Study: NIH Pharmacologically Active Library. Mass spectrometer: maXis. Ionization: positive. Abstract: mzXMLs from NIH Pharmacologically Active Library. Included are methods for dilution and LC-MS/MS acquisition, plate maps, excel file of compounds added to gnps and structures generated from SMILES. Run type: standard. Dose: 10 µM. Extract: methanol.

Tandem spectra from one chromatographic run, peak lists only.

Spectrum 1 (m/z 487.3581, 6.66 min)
[487.3572,100]
[249.2137,18]
[280.8971,16]
[186.1203,14]
[404.8744,14]
[209.1097,13]
[441.2230,13]
[123.1151,13]
[331.8273,13]
[485.3658,13]
[363.6834,12]
[307.1283,11]
[326.1558,11]
[341.1959,11]
[184.1730,11]
[356.7329,11]
[371.2071,11]
[166.1633,11]

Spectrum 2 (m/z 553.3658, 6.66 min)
[309.2177,100]
[386.4541,96]
[117.9604,87]
[267.1914,85]
[291.1227,85]
[115.0473,83]
[553.3599,78]
[323.2293,74]
[465.2336,72]
[551.3155,70]
[317.1570,67]
[423.1584,67]
[429.7099,67]
[551.3343,67]
[126.8981,65]
[144.9580,65]
[316.8983,65]
[550.6457,65]

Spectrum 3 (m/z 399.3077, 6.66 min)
[399.3051,100]
[303.1613,17]
[397.4636,16]
[219.0896,16]
[291.8839,16]
[290.9496,16]
[300.9301,16]
[132.1028,15]
[285.1604,15]
[352.2846,14]
[251.1214,14]
[118.0772,13]
[240.1387,13]
[300.1434,13]
[259.0140,13]
[157.9095,12]
[217.1026,12]
[302.2886,12]

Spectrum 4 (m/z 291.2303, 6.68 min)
[179.1063,100]
[257.1596,35]
[146.0726,33]
[276.1572,30]
[181.0719,28]
[215.1335,27]
[198.0524,26]
[180.9220,23]
[219.0661,23]
[182.0428,22]
[106.0669,22]
[107.0799,22]
[233.1489,21]
[235.1716,21]
[252.8371,20]
[160.0679,20]
[161.0969,18]
[142.0446,18]

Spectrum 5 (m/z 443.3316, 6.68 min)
[443.3326,100]
[129.9975,19]
[262.1242,18]
[386.1609,17]
[196.0185,17]
[220.9822,16]
[172.0855,15]
[399.3628,15]
[210.1127,14]
[280.0073,14]
[427.3493,14]
[146.9588,13]
[228.1132,13]
[403.1801,12]
[277.1106,12]
[123.1107,11]
[177.1642,11]
[438.9268,11]

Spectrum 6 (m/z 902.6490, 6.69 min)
[388.2455,100]
[537.3936,83]
[276.1228,29]
[899.8048,21]
[347.2747,20]
[176.0955,19]
[149.1043,19]
[176.1140,19]
[194.1198,19]
[248.2721,18]
[335.8678,18]
[611.2167,18]
[389.2438,17]
[392.3035,17]
[308.2527,17]
[487.3333,16]
[407.2571,15]
[332.7382,14]

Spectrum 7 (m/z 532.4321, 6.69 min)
[161.0312,100]
[115.0227,93]
[425.2863,93]
[149.1384,88]
[190.9026,88]
[80.0295,86]
[353.8406,84]
[372.2703,84]
[501.5217,84]
[307.9068,78]
[122.9297,72]
[270.1866,67]
[530.3030,67]
[143.0116,65]
[485.3318,65]
[217.0001,64]
[338.8582,64]
[387.2451,64]

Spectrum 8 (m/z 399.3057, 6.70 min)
[399.3058,100]
[210.1068,15]
[352.1352,13]
[232.0833,12]
[267.1947,12]
[160.1081,10]
[224.1354,10]
[142.9449,10]
[133.1021,9]
[118.9699,9]
[124.0865,9]
[266.7069,9]
[193.8508,8]
[303.0954,8]
[212.8420,8]
[217.1084,8]
[217.1671,8]
[277.2065,8]

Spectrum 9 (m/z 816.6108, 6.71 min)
[537.3900,100]
[538.3909,34]
[539.3958,20]
[537.6077,9]
[772.5457,9]
[303.1717,8]
[262.1692,8]
[234.9971,8]
[371.0920,7]
[572.3607,7]
[195.0192,7]
[540.4019,7]
[559.7787,7]
[72.8938,6]
[506.5664,6]
[372.8963,6]
[405.6758,6]
[420.1626,6]

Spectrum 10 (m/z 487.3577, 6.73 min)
[487.3574,100]
[193.0424,14]
[285.2604,12]
[263.8994,11]
[340.1746,11]
[363.2318,11]
[174.0912,11]
[213.1063,11]
[233.1487,11]
[168.9457,11]
[485.3523,11]
[338.1073,10]
[378.2810,10]
[485.0947,10]
[387.4211,10]
[135.1166,10]
[463.7965,10]
[368.3594,9]

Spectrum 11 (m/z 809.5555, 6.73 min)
[809.5604,100]
[537.3868,32]
[539.3890,20]
[522.4166,18]
[538.4002,18]
[297.2299,17]
[387.0804,17]
[535.5176,16]
[361.2733,15]
[275.1227,15]
[133.0814,14]
[450.3376,14]
[298.2533,13]
[645.5345,13]
[252.8749,13]
[298.1845,13]
[439.1100,12]
[466.7330,12]

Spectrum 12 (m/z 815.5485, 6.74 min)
[537.3904,100]
[538.4014,53]
[539.3882,15]
[428.8644,13]
[541.3967,13]
[301.1373,12]
[305.9191,12]
[343.2209,12]
[428.7367,11]
[717.7399,11]
[228.2032,11]
[369.2160,11]
[486.2527,11]
[177.1111,10]
[303.1682,10]
[340.2186,10]
[537.8923,10]
[554.4559,10]

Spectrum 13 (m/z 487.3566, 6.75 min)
[487.3575,100]
[128.0621,27]
[371.2685,27]
[321.2464,24]
[164.9443,21]
[140.1413,20]
[305.1851,19]
[143.0782,18]
[485.3228,18]
[234.9972,17]
[451.4239,17]
[200.1164,17]
[233.9335,17]
[273.1718,17]
[403.2141,17]
[201.0156,16]
[358.3474,16]
[359.1957,15]

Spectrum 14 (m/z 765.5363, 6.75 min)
[765.5353,100]
[537.3831,27]
[237.1010,19]
[649.4446,18]
[538.4038,17]
[391.9238,16]
[632.1232,16]
[125.9715,16]
[310.1950,16]
[322.7250,16]
[140.9601,15]
[537.0157,15]
[651.8256,14]
[249.1481,14]
[700.1566,14]
[226.9482,14]
[537.4595,13]
[299.9469,13]

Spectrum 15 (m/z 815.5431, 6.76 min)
[537.3944,100]
[538.3928,22]
[539.3995,18]
[135.1120,15]
[180.9379,13]
[533.7321,13]
[186.8759,12]
[221.1389,12]
[282.1093,12]
[386.9551,12]
[427.3737,12]
[462.7556,12]
[301.1419,11]
[538.2294,11]
[272.9712,11]
[583.3844,11]
[624.0275,11]
[133.0860,10]

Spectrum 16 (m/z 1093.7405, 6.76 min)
[578.3342,100]
[579.3309,89]
[577.3317,86]
[537.3833,35]
[242.9600,30]
[580.3352,27]
[411.3318,24]
[409.1409,24]
[538.4423,22]
[189.0316,21]
[240.9845,21]
[695.2200,21]
[567.8223,21]
[581.3143,20]
[411.1336,19]
[444.8594,19]
[412.1315,18]
[437.7431,18]

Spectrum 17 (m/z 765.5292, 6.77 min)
[765.5320,100]
[537.3882,10]
[507.5164,9]
[250.1815,9]
[460.1217,9]
[684.2635,9]
[323.1433,8]
[538.3607,8]
[273.1619,8]
[760.5764,8]
[166.0940,7]
[249.1571,7]
[629.0392,7]
[409.1830,7]
[528.9468,7]
[553.3082,7]
[264.8832,7]
[310.9631,7]

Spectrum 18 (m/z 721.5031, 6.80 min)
[721.5036,100]
[106.9666,9]
[454.1683,8]
[317.1428,7]
[537.3883,7]
[368.3442,7]
[121.0719,6]
[403.1782,6]
[685.3992,6]
[187.0583,6]
[414.2758,6]
[638.1273,6]
[374.2928,6]
[523.0492,6]
[564.9417,6]
[309.2003,6]
[646.1973,6]
[584.5291,5]

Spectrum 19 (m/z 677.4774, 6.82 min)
[677.4784,100]
[537.3938,5]
[177.9385,4]
[263.1821,4]
[480.7078,4]
[150.9448,4]
[163.1165,4]
[425.4461,4]
[216.9765,4]
[627.6074,4]
[275.9751,4]
[557.4078,3]
[504.7000,3]
[616.4335,3]
[200.1023,3]
[182.9488,3]
[406.9395,3]
[616.3397,3]

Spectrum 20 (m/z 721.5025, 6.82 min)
[721.5097,100]
[478.0104,21]
[462.8112,19]
[388.2874,16]
[676.4918,16]
[537.3835,15]
[703.3199,15]
[306.0688,14]
[437.3184,13]
[493.8177,13]
[214.1652,13]
[431.7133,13]
[495.2651,13]
[573.3849,13]
[577.3523,13]
[341.2584,13]
[642.1458,13]
[332.1210,12]

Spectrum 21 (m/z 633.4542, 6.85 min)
[633.4523,100]
[437.2338,5]
[537.3853,5]
[584.3605,5]
[521.2480,4]
[162.9350,4]
[218.9864,4]
[219.9742,4]
[237.0856,4]
[184.1001,4]
[389.7713,4]
[438.2345,4]
[615.5096,4]
[597.3651,4]
[199.1152,3]
[599.2150,3]
[631.3525,3]
[207.1514,3]

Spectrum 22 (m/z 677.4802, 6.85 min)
[677.4786,100]
[537.3942,21]
[538.4019,13]
[539.3898,12]
[301.1580,9]
[259.9502,9]
[551.6147,9]
[311.1456,9]
[111.1170,8]
[364.1200,8]
[553.3082,8]
[173.0658,7]
[283.1566,7]
[299.7435,7]
[644.5588,7]
[482.2678,7]
[558.4091,7]
[608.3852,7]

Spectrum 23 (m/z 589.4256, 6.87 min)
[589.4244,100]
[393.2122,12]
[557.0178,4]
[164.0610,4]
[547.3690,4]
[570.2816,4]
[231.7770,4]
[392.1759,4]
[309.2107,3]
[184.8895,3]
[216.8064,3]
[454.0508,3]
[363.3532,3]
[482.7653,3]
[351.8364,3]
[351.0752,3]
[374.8705,3]
[109.0974,3]

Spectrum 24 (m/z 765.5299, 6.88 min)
[765.5269,100]
[249.1551,37]
[538.3909,37]
[537.3855,33]
[293.0786,26]
[591.2029,26]
[123.0731,23]
[262.8947,23]
[442.7418,22]
[429.3014,22]
[250.1802,21]
[252.1506,21]
[409.1467,21]
[664.4116,19]
[241.9494,19]
[579.2189,18]
[252.1190,16]
[317.1852,16]

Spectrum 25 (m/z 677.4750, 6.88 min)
[537.3877,100]
[255.0699,84]
[129.9883,74]
[355.1932,74]
[231.9498,71]
[615.3862,67]
[326.1234,65]
[348.2355,65]
[329.2327,64]
[537.2923,64]
[203.1688,61]
[221.0027,61]
[545.3638,61]
[258.0091,58]
[423.9816,58]
[175.8129,55]
[538.4053,55]
[652.9998,55]

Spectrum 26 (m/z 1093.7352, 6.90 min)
[577.3353,100]
[578.3345,78]
[579.3290,46]
[537.3898,35]
[538.3923,31]
[580.3300,26]
[409.1394,24]
[240.9523,23]
[410.1452,18]
[581.3172,17]
[579.4821,17]
[451.3052,15]
[524.0007,13]
[242.9598,12]
[577.4189,12]
[168.9301,12]
[179.0686,11]
[395.9648,11]

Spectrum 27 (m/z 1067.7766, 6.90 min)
[537.3958,100]
[553.3679,37]
[329.2090,33]
[554.3663,26]
[468.3466,25]
[538.3918,23]
[555.3857,23]
[130.9909,23]
[555.2733,23]
[674.3344,23]
[365.2601,22]
[386.2035,22]
[58.0433,21]
[554.3771,21]
[313.1781,20]
[431.7461,20]
[522.1798,19]
[527.4324,19]

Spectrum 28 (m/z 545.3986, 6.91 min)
[545.3997,100]
[349.1855,9]
[180.9459,6]
[164.9277,5]
[323.1576,5]
[213.1352,4]
[114.0120,4]
[506.3153,4]
[501.3429,4]
[223.2155,4]
[480.1143,4]
[281.2239,4]
[420.0318,4]
[475.7891,4]
[543.3619,4]
[362.8297,3]
[225.1705,3]
[468.7474,3]

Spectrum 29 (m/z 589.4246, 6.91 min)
[589.4239,100]
[89.0615,14]
[580.9684,13]
[345.1261,11]
[496.1512,11]
[273.1289,11]
[507.8167,11]
[550.6894,11]
[457.2315,10]
[545.3698,10]
[173.1312,10]
[362.2007,10]
[549.4150,10]
[360.1580,10]
[249.0847,9]
[162.9690,9]
[504.7445,9]
[587.5016,9]

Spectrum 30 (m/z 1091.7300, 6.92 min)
[577.3340,100]
[579.3297,69]
[578.3387,50]
[409.1401,48]
[580.3344,33]
[240.9559,28]
[537.3941,24]
[411.1417,21]
[538.3837,17]
[581.3243,16]
[425.8031,14]
[453.3286,14]
[241.9612,13]
[409.0621,13]
[510.2686,12]
[451.5082,12]
[113.1339,11]
[496.9273,11]

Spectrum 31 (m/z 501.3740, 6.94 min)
[501.3743,100]
[305.1563,8]
[149.1286,5]
[479.2820,5]
[499.4066,5]
[255.2131,5]
[309.1758,5]
[456.2195,4]
[193.0951,4]
[325.2292,4]
[424.9701,4]
[183.0700,4]
[499.3221,4]
[155.0661,3]
[499.0686,3]
[371.1151,3]
[205.1682,3]
[283.1801,3]

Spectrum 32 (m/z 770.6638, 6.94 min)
[143.0155,100]
[256.2675,38]
[257.2776,24]
[120.9888,22]
[178.9942,22]
[634.3070,21]
[143.0426,21]
[216.9883,20]
[133.0286,20]
[477.2971,19]
[161.0236,18]
[115.0196,18]
[763.4833,18]
[252.9700,18]
[347.1074,18]
[537.3696,18]
[144.0226,17]
[313.1713,17]

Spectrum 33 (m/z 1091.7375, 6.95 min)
[577.3337,100]
[579.3292,67]
[409.1443,42]
[578.3381,31]
[580.3458,24]
[537.3928,19]
[411.1454,18]
[410.1607,15]
[240.9573,12]
[409.1832,12]
[168.9380,12]
[242.9557,10]
[509.4420,9]
[249.2451,8]
[224.9437,8]
[389.1980,8]
[596.4609,7]
[469.2823,7]

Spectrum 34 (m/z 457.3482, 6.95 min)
[457.3482,100]
[255.0654,14]
[311.3073,8]
[79.8693,8]
[273.0995,7]
[161.1300,7]
[455.4886,7]
[314.2042,6]
[173.1183,6]
[257.8462,6]
[455.4418,6]
[228.0771,6]
[154.8605,6]
[287.0619,6]
[300.2780,6]
[149.1893,6]
[292.2072,5]
[335.2843,5]

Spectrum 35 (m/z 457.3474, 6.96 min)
[457.3458,100]
[234.9851,8]
[217.2053,8]
[344.2544,8]
[454.4401,8]
[196.9615,7]
[135.0843,7]
[327.1669,7]
[256.1393,7]
[261.1328,7]
[455.3400,7]
[151.0770,7]
[371.2418,7]
[455.4080,6]
[182.0992,6]
[320.9790,6]
[211.1439,6]
[297.1374,6]

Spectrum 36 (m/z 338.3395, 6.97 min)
[224.1258,100]
[150.0927,48]
[336.2452,47]
[194.0742,30]
[109.1037,24]
[121.0567,19]
[146.9588,19]
[153.1134,19]
[280.7372,18]
[91.0733,17]
[194.0842,16]
[162.0938,16]
[136.1040,15]
[119.0786,15]
[149.0824,15]
[152.1075,14]
[164.1096,14]
[154.0591,14]

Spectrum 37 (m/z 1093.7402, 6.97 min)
[577.3325,100]
[579.3340,64]
[409.1425,45]
[240.9593,29]
[411.1401,27]
[580.3335,21]
[578.3430,17]
[242.9574,14]
[581.3340,11]
[241.9567,11]
[537.3917,11]
[583.3846,10]
[335.3427,9]
[577.4467,9]
[163.1522,9]
[571.1475,8]
[329.2221,8]
[168.9433,8]

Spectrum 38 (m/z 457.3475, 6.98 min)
[457.3458,100]
[133.1044,7]
[281.9823,7]
[93.0671,6]
[224.1027,6]
[235.0063,6]
[230.0229,6]
[177.0899,6]
[204.9373,5]
[448.0724,5]
[112.9922,5]
[164.0865,5]
[184.1190,5]
[351.9186,5]
[128.9511,5]
[287.2878,5]
[224.1891,5]
[416.9254,5]

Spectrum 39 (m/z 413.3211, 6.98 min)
[413.3181,100]
[411.2067,14]
[397.4200,14]
[245.2049,13]
[291.1397,13]
[261.2129,12]
[150.0951,12]
[186.9902,12]
[385.7267,11]
[295.2669,11]
[109.0995,11]
[206.1414,10]
[72.9516,10]
[343.0809,10]
[406.7469,10]
[297.8032,9]
[149.1164,9]
[268.1944,9]

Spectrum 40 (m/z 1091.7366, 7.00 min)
[577.3326,100]
[579.3300,94]
[409.1458,50]
[578.3402,39]
[580.3287,33]
[240.9576,30]
[537.3916,21]
[411.1459,13]
[329.2075,12]
[577.9982,12]
[145.0995,11]
[222.9369,11]
[410.9404,11]
[456.3002,11]
[579.3937,11]
[366.1663,10]
[352.8976,9]
[115.0196,9]

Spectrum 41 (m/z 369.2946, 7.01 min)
[369.2951,100]
[280.1737,38]
[207.1428,35]
[55.0837,33]
[251.1813,33]
[158.0020,33]
[179.1379,33]
[198.1335,33]
[245.8287,29]
[169.0260,28]
[148.0683,28]
[187.0909,27]
[117.0564,26]
[198.0831,26]
[97.0627,25]
[153.0946,25]
[324.2033,24]
[352.2361,24]

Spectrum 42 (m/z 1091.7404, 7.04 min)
[577.3318,100]
[578.3369,45]
[411.1392,42]
[579.3258,41]
[409.1453,34]
[240.9552,33]
[580.3327,25]
[143.0093,23]
[537.3820,17]
[410.1453,16]
[581.3080,14]
[242.9571,12]
[425.4998,11]
[219.0081,10]
[430.8704,10]
[592.3607,10]
[122.9319,10]
[398.8102,10]

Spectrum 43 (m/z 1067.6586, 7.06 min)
[553.2543,100]
[554.2557,28]
[537.3967,13]
[553.3724,10]
[555.2656,10]
[143.0139,9]
[556.2617,8]
[554.1942,6]
[392.3223,6]
[557.4800,6]
[329.2007,5]
[551.8726,5]
[345.2043,5]
[478.5594,5]
[554.3661,5]
[555.3601,5]
[436.9693,5]
[313.1872,5]

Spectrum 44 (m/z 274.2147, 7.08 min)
[258.1832,100]
[274.2146,64]
[244.1665,22]
[259.1930,19]
[174.0921,11]
[243.1658,10]
[230.1591,10]
[249.1354,9]
[242.1569,8]
[260.1926,8]
[203.1718,7]
[246.9442,6]
[253.9683,6]
[259.1168,6]
[244.0595,6]
[150.0952,5]
[148.9634,5]
[200.1035,5]

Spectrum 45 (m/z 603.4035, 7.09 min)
[603.4023,100]
[537.3926,87]
[557.4109,22]
[170.0368,21]
[146.8526,21]
[151.0354,19]
[601.7128,19]
[191.1722,18]
[279.2152,18]
[340.1712,17]
[560.3915,17]
[463.4540,16]
[589.4481,16]
[601.4053,16]
[258.1021,15]
[359.3733,15]
[535.2925,15]
[536.3429,15]

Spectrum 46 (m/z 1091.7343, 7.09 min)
[577.3326,100]
[578.3337,58]
[579.3300,51]
[409.1455,46]
[580.3383,25]
[240.9584,18]
[537.3884,16]
[581.3325,15]
[411.1426,14]
[538.3920,12]
[242.9483,11]
[410.1341,8]
[410.1617,8]
[550.3679,7]
[502.1728,7]
[568.2497,7]
[389.1432,7]
[565.4964,7]

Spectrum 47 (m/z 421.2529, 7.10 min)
[153.0557,100]
[125.0573,32]
[107.0438,31]
[361.2304,28]
[291.1196,23]
[171.0661,23]
[310.1302,23]
[135.0396,22]
[69.9820,22]
[419.2781,22]
[292.1665,21]
[156.0816,21]
[337.9906,21]
[419.2292,20]
[196.1022,20]
[187.0856,19]
[340.2263,19]
[154.0517,18]

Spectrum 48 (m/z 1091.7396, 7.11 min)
[577.3306,100]
[579.3351,69]
[578.3293,27]
[409.1418,21]
[240.9575,18]
[410.1459,12]
[329.2239,11]
[537.3962,10]
[242.9628,9]
[580.3308,8]
[329.1284,7]
[233.2250,7]
[343.9555,7]
[412.1535,6]
[524.6578,6]
[411.1442,6]
[266.1451,6]
[308.0571,6]

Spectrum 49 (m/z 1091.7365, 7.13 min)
[577.3340,100]
[579.3312,62]
[578.3325,34]
[409.1473,33]
[580.3344,31]
[242.9600,25]
[240.9562,19]
[411.1429,16]
[537.3799,15]
[409.0546,8]
[239.8151,8]
[141.1588,8]
[222.9394,7]
[262.1243,7]
[445.4477,7]
[538.3996,7]
[265.9600,7]
[305.1783,6]

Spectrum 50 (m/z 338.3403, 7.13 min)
[126.9520,100]
[114.1036,51]
[199.8801,51]
[221.0059,47]
[204.9403,45]
[111.1192,44]
[184.1165,43]
[191.1420,43]
[282.1965,41]
[222.9661,40]
[164.0611,37]
[109.0996,36]
[320.1666,36]
[122.0904,31]
[182.9462,30]
[189.1303,28]
[193.1948,28]
[152.0768,27]

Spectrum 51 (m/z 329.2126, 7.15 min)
[134.9400,100]
[164.9280,63]
[162.9327,55]
[172.9454,52]
[160.9200,48]
[136.9337,47]
[97.8781,46]
[116.9324,46]
[167.0187,46]
[217.9862,46]
[163.9310,46]
[218.9757,44]
[118.9233,43]
[147.9351,42]
[166.9879,42]
[197.9178,42]
[108.9240,41]
[206.9939,41]

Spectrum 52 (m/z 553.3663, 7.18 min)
[503.2966,100]
[422.0410,98]
[240.2958,95]
[346.2251,91]
[189.1163,87]
[95.0087,84]
[489.2105,82]
[551.6536,82]
[115.0152,80]
[117.9582,80]
[180.9485,80]
[192.1611,80]
[275.1654,80]
[298.3459,80]
[373.0728,79]
[267.0025,75]
[107.0839,73]
[140.1082,73]

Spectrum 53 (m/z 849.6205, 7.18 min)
[537.3951,100]
[538.3990,47]
[143.0155,31]
[540.3959,20]
[335.2172,16]
[338.3292,16]
[539.3934,14]
[230.1375,12]
[807.9860,12]
[284.2862,11]
[675.9654,11]
[125.1306,10]
[153.0132,10]
[180.8682,10]
[195.1747,10]
[439.7647,9]
[417.3193,9]
[111.0770,9]

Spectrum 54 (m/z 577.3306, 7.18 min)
[409.1428,100]
[533.3822,69]
[242.9554,66]
[168.9387,64]
[188.1677,61]
[411.1307,61]
[186.9484,59]
[575.3593,57]
[222.9627,52]
[240.9591,51]
[278.2113,51]
[196.1325,50]
[505.2453,49]
[241.9555,48]
[528.4979,47]
[540.3228,47]
[223.1470,46]
[535.4021,46]

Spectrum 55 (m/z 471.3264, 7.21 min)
[471.3229,100]
[451.4193,32]
[102.0911,28]
[137.1461,27]
[145.0946,25]
[273.1584,24]
[337.0685,22]
[160.1130,22]
[384.2580,22]
[397.3879,20]
[218.1330,19]
[187.9793,19]
[187.0663,18]
[285.1863,18]
[438.3801,18]
[469.3055,17]
[208.1235,17]
[257.1306,17]

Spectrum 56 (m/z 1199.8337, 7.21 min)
[537.3918,100]
[538.3945,44]
[539.4001,18]
[685.4340,12]
[686.4396,11]
[147.0503,5]
[654.1240,5]
[370.2142,4]
[431.9984,4]
[670.3758,4]
[443.0348,4]
[510.1426,4]
[421.7876,4]
[301.9113,4]
[321.8993,4]
[537.1168,4]
[233.1607,4]
[207.9398,3]

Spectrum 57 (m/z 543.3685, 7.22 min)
[329.0976,100]
[162.9349,69]
[245.0181,61]
[330.1136,61]
[540.3820,60]
[234.9469,54]
[222.9898,49]
[287.0674,48]
[437.8224,44]
[478.1630,42]
[541.3957,42]
[282.0760,41]
[72.9567,40]
[149.1408,40]
[220.9717,38]
[147.0094,37]
[226.0826,36]
[295.0722,36]

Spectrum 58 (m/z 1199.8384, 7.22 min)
[537.3922,100]
[538.3942,28]
[685.4354,18]
[686.4338,11]
[269.0166,5]
[539.3860,5]
[482.8444,5]
[202.9704,4]
[538.4528,4]
[445.7332,4]
[540.4006,4]
[219.1672,4]
[446.8012,4]
[687.2715,4]
[427.8226,4]
[218.8865,4]
[537.3224,4]
[687.4729,4]

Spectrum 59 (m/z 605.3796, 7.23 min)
[537.3967,100]
[603.4077,30]
[521.4075,29]
[538.3889,29]
[107.0840,20]
[490.3301,20]
[183.0296,20]
[417.2711,19]
[290.1592,18]
[391.2662,18]
[539.3703,18]
[492.5804,18]
[269.1472,17]
[321.8783,17]
[334.1192,17]
[539.3976,17]
[323.0792,17]
[163.1471,16]

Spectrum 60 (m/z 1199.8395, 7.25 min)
[537.3928,100]
[538.3969,31]
[685.4333,21]
[686.4368,12]
[539.3903,10]
[690.2554,5]
[921.5905,4]
[674.2557,4]
[537.3273,4]
[537.4644,4]
[689.2573,4]
[448.4143,4]
[498.1313,4]
[537.6334,4]
[203.0669,4]
[218.9866,4]
[268.7687,4]
[398.2462,4]

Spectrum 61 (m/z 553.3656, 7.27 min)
[550.6275,100]
[299.0599,73]
[223.0603,67]
[267.0013,65]
[300.0690,63]
[225.0417,57]
[117.0565,54]
[355.2160,54]
[550.7040,53]
[355.0686,52]
[197.1263,51]
[301.3102,46]
[353.8331,46]
[282.0452,45]
[551.4246,45]
[294.1600,44]
[357.0699,44]
[207.0288,41]

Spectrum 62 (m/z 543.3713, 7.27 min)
[164.9367,100]
[540.3951,74]
[220.9832,62]
[329.1049,58]
[148.9342,55]
[485.2573,53]
[509.1545,53]
[331.1041,50]
[250.9670,42]
[541.4473,42]
[168.9381,41]
[403.1432,39]
[234.9537,39]
[134.9370,38]
[206.9339,38]
[161.0110,37]
[402.1639,37]
[488.4060,37]

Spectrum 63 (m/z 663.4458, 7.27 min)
[495.2675,100]
[663.4401,63]
[439.2107,57]
[607.3697,46]
[551.3322,45]
[552.3393,37]
[661.4324,36]
[345.1566,30]
[661.4723,30]
[383.1340,26]
[608.3885,26]
[416.2878,25]
[599.3472,20]
[187.1482,19]
[554.4611,18]
[497.3006,18]
[336.0904,17]
[462.1309,17]

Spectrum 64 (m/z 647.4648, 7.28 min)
[647.4677,100]
[537.3833,65]
[562.4004,35]
[273.0601,32]
[162.0761,31]
[109.1016,31]
[645.7930,30]
[153.0011,29]
[313.0270,29]
[235.1255,27]
[485.3756,27]
[173.1341,25]
[136.1110,24]
[531.7432,24]
[563.3873,24]
[639.3954,23]
[123.0091,23]
[135.0079,23]

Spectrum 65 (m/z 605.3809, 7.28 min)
[537.3861,100]
[603.4558,68]
[538.3969,49]
[603.4175,45]
[430.2110,42]
[539.3734,41]
[603.3543,38]
[602.3447,35]
[602.4160,34]
[539.4054,31]
[336.9447,29]
[363.2814,26]
[153.0700,25]
[229.1334,25]
[216.9766,25]
[202.9701,24]
[491.2384,23]
[322.1068,23]

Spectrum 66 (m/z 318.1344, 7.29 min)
[141.0214,100]
[114.0083,94]
[143.0174,58]
[142.0268,56]
[161.0954,41]
[116.0083,34]
[115.0138,32]
[178.1192,25]
[119.0901,23]
[118.0794,23]
[121.0971,20]
[144.9613,20]
[121.9210,19]
[133.0806,19]
[218.1890,18]
[146.0724,18]
[102.0410,17]
[133.1017,17]

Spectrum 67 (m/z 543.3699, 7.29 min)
[329.1086,100]
[180.9412,59]
[234.0157,52]
[541.4053,49]
[164.9341,46]
[235.0097,42]
[162.9387,42]
[218.9931,41]
[326.2817,40]
[175.1485,39]
[152.9616,38]
[487.3419,38]
[265.1295,38]
[95.0854,37]
[143.0687,37]
[252.9645,37]
[277.8896,36]
[185.0439,35]

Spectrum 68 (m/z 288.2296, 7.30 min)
[288.2283,100]
[272.1988,62]
[273.2053,27]
[174.0900,25]
[272.2384,23]
[257.1786,18]
[230.1597,17]
[260.1974,17]
[185.1224,14]
[259.1839,14]
[222.1583,14]
[221.8617,13]
[195.2194,12]
[227.1522,12]
[163.1089,12]
[244.1589,11]
[162.0887,11]
[184.1001,11]

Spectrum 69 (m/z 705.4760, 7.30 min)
[647.9136,100]
[517.9906,98]
[665.4280,94]
[376.6917,90]
[659.4396,88]
[101.0601,86]
[175.1116,86]
[621.4100,86]
[369.2922,84]
[393.2094,78]
[618.3674,78]
[272.3172,76]
[158.9617,73]
[543.3718,73]
[646.4958,73]
[220.1721,71]
[532.3123,71]
[426.3580,69]

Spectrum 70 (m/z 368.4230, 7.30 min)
[368.4212,100]
[352.2660,15]
[147.0649,13]
[236.1458,13]
[109.0974,12]
[192.1724,12]
[339.2429,11]
[159.0144,11]
[310.1915,11]
[319.9278,11]
[322.2353,10]
[284.2898,9]
[366.3682,9]
[211.1178,9]
[296.1740,9]
[313.1220,9]
[173.0711,7]
[366.2805,7]

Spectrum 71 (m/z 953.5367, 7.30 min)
[163.1109,100]
[619.2875,69]
[149.0546,37]
[731.4066,33]
[563.2177,32]
[537.3965,31]
[732.4269,28]
[620.2959,26]
[416.1739,24]
[621.2662,20]
[676.3589,19]
[675.3531,18]
[186.1909,16]
[237.1041,15]
[150.0707,15]
[255.0827,15]
[249.1132,14]
[267.1882,14]

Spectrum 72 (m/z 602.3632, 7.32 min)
[537.3911,100]
[482.3239,41]
[538.3882,40]
[246.1551,32]
[543.3254,28]
[542.3485,26]
[602.3604,26]
[516.4606,23]
[111.0793,22]
[430.2227,22]
[150.1216,21]
[575.3359,21]
[147.0842,20]
[240.1788,20]
[218.1097,19]
[228.1409,19]
[233.2339,19]
[516.5421,19]

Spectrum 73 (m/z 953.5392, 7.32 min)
[163.1107,100]
[563.2213,90]
[619.2842,88]
[149.0546,70]
[205.1271,66]
[675.3496,59]
[107.0472,57]
[731.4131,56]
[564.2281,50]
[620.2803,42]
[164.1112,41]
[732.3921,41]
[415.1672,38]
[768.3729,36]
[767.3414,34]
[537.3918,33]
[676.3467,29]
[177.1562,28]

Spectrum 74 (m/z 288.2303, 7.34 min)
[272.1996,100]
[288.2309,58]
[273.2058,22]
[258.1830,13]
[230.1545,7]
[174.0880,4]
[202.1224,4]
[231.1570,4]
[245.1760,4]
[263.1503,4]
[257.1746,3]
[256.1719,3]
[274.2120,3]
[216.1396,3]
[259.1851,3]
[232.1663,2]
[242.1516,2]
